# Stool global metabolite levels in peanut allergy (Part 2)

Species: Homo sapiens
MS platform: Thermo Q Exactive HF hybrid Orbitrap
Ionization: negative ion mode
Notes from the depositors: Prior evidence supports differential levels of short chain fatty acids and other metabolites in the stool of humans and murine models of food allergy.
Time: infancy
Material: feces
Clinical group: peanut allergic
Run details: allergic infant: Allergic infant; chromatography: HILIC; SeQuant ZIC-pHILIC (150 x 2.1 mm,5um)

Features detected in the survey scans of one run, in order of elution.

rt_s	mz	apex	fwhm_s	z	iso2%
1112	89.009	5.6e4	11	-	-
1112	91.039	4.6e4	15	-	-
1113	294.904	5.8e4	113	-	-
1118	102.055	5.2e4	16	-	-
1119	140.965	1.1e5	50	1	-
1119	180.958	8.1e4	116	1	-
1119	159.066	6.2e4	55	1	-
1119	246.930	6.1e4	140	-	-
1119	131.071	5.9e4	31	-	-
1120	121.029	1.5e5	15	-	-
1120	176.092	7.5e4	29	1	-
1122	89.039	7.3e4	6	-	-
1129	129.055	4.8e4	49	1	-
1130	89.008	8.6e4	6	-	-
1130	159.066	5.0e4	7	-	-
1135	122.967	1.4e5	15	-	-
1135	89.038	8.6e4	30	-	-
1135	91.039	4.4e4	16	-	-
1137	92.021	6.0e4	107	-	-
1137	131.071	5.4e4	9	-	-
1137	96.959	4.9e4	57	-	-
1147	87.008	7.9e4	76	-	-
1147	117.018	6.8e4	43	-	-
1150	115.076	1.4e5	179	-	-
1150	129.055	4.3e4	8	-	-
1151	95.979	8.2e4	28	-	-
1151	128.034	4.4e4	16	-	-
1153	103.039	4.6e4	18	-	-
1155	91.039	5.8e4	96	-	-
1155	219.066	5.1e4	19	-	-
1155	96.959	4.9e4	49	-	-
1156	121.029	1.7e5	93	1	-
1156	101.060	1.4e5	13	1	-
1156	229.080	1.2e5	21	1	3
1156	230.075	7.0e4	24	1	-
1156	151.039	5.9e4	82	1	-
1156	313.186	5.7e4	19	1	-
1156	291.055	4.5e4	22	-	-
1156	94.963	4.4e4	18	-	-
1158	185.090	1.2e5	19	-	-
1158	89.008	8.9e4	6	-	-
1158	159.066	6.7e4	165	-	-
1158	171.138	6.7e4	89	1	-
1158	102.055	6.3e4	69	-	-
1158	251.062	5.7e4	23	-	-
1158	235.170	5.0e4	94	-	-
1158	203.088	4.3e4	22	1	20
1159	128.035	4.6e4	20	-	-
1159	76.969	4.6e4	215	-	-
1160	89.038	7.3e4	9	-	-
1160	164.071	5.4e4	69	1	-
1162	101.023	7.2e4	29	-	-
1163	89.039	8.6e4	14	-	-
1163	89.008	8.2e4	7	-	-
1163	153.112	8.0e4	18	-	-
1164	254.981	7.3e4	16	1	-
1166	151.039	6.1e4	10	-	-
1166	129.055	5.3e4	33	-	-
1167	172.957	1.3e5	275	-	-
1167	131.071	5.6e4	34	-	-
1168	94.992	7.3e4	85	-	-
1169	93.000	6.8e4	101	-	-
1169	103.039	4.3e4	22	-	-
1173	101.060	1.2e5	41	-	-
1173	87.008	9.1e4	119	-	-
1173	92.021	6.7e4	38	1	-
1177	105.935	4.6e4	16	-	-
1182	101.023	7.2e4	30	-	-
1183	89.008	9.0e4	26	-	-
1188	94.992	7.4e4	23	-	-
1188	144.074	6.1e4	58	1	-
1189	74.993	2.4e5	145	-	-
1189	151.039	4.6e4	19	-	-
1190	122.967	1.4e5	30	-	-
1190	89.038	8.7e4	28	-	-
1190	128.035	4.5e4	24	-	-
1192	105.935	4.4e4	20	-	-
1199	122.967	1.5e5	12	-	-
1199	116.928	4.6e4	20	-	-
1201	89.009	6.0e4	10	-	-
1202	117.018	7.1e4	34	-	-
1202	92.021	7.0e4	19	-	-
1202	101.023	6.6e4	24	-	-
1203	145.098	9.5e4	10	-	-
1206	131.071	5.6e4	11	-	-
1207	89.008	8.7e4	24	-	-
1212	89.008	8.2e4	14	-	-
1213	117.018	6.1e4	19	-	-
1218	95.979	7.5e4	348	-	-
1219	195.086	7.2e4	27	1	-
1222	89.039	8.9e4	29	-	-
1224	122.967	1.2e5	22	-	-
1226	101.023	5.6e4	22	-	-
1228	94.992	7.7e4	16	-	-
1231	74.993	2.5e5	70	-	-
1233	122.967	1.2e5	8	-	-
1234	89.008	8.4e4	9	-	-
1241	122.967	1.4e5	11	-	-
1242	131.071	5.4e4	78	-	-
1244	101.023	5.5e4	24	-	-
